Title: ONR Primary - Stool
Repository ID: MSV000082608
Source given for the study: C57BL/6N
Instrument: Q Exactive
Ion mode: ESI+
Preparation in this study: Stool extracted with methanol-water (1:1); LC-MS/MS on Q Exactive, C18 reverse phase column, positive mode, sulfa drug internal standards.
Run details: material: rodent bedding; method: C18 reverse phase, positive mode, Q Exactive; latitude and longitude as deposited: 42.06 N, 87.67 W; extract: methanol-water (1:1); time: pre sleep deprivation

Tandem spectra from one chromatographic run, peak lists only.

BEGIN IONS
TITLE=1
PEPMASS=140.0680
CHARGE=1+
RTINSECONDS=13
74.097 38
82.014 201
100.024 999
116.966 90
116.972 31
118.035 331
123.040 24
140.068 48
END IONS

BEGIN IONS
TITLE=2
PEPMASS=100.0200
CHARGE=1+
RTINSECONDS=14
58.954 705
58.998 999
59.955 54
59.999 62
76.964 31
77.008 916
78.009 62
82.014 951
83.014 43
95.019 194
END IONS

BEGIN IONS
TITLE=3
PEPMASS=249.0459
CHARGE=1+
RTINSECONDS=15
94.930 999
104.107 21
129.003 83
143.019 64
147.014 135
150.919 46
155.019 71
159.014 41
161.029 30
171.014 23
173.030 64
177.024 30
189.024 66
206.886 200
249.045 74
END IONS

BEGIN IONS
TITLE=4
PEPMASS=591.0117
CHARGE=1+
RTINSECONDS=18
94.929 142
206.886 151
212.851 44
248.896 999
308.907 31
END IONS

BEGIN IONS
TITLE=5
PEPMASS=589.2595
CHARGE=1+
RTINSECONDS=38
145.028 118
177.054 999
178.058 39
248.128 31
505.220 117
END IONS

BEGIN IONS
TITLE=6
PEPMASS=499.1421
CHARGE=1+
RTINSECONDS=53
72.978 66
89.023 106
114.078 68
137.059 999
163.039 375
177.054 424
216.896 82
332.151 77
497.230 76
499.139 901
END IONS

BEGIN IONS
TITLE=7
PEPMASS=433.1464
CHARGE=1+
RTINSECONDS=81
66.912 54
127.150 78
148.017 69
163.039 123
175.037 72
188.052 71
205.047 576
296.079 80
433.145 999
END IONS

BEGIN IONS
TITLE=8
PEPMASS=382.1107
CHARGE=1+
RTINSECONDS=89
76.111 22
96.978 24
97.114 21
118.099 24
142.841 26
150.929 24
163.039 32
220.058 368
355.388 25
373.230 35
382.111 999
END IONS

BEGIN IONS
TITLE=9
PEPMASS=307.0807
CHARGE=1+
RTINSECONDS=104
69.034 81
71.050 24
81.034 656
99.044 38
109.028 324
127.039 39
135.044 28
145.028 36
163.039 999
181.049 24
200.015 21
307.079 594
END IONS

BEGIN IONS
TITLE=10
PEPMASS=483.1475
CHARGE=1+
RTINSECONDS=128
147.044 112
177.055 271
252.889 61
305.231 58
391.078 63
483.147 999
END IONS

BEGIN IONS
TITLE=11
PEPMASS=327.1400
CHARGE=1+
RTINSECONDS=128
89.060 98
97.080 63
147.044 116
151.039 87
163.039 343
164.042 436
169.924 74
174.068 59
177.055 107
222.878 56
239.089 96
251.071 616
265.086 132
277.048 57
283.097 264
287.073 67
309.075 234
327.140 999
END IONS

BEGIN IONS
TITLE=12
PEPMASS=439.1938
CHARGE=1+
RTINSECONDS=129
113.071 118
143.001 44
147.044 37
163.039 117
176.812 31
177.054 116
201.037 43
203.023 35
213.007 43
231.019 95
237.009 45
249.028 42
255.017 273
273.028 216
408.941 33
411.061 41
429.069 32
439.193 999
END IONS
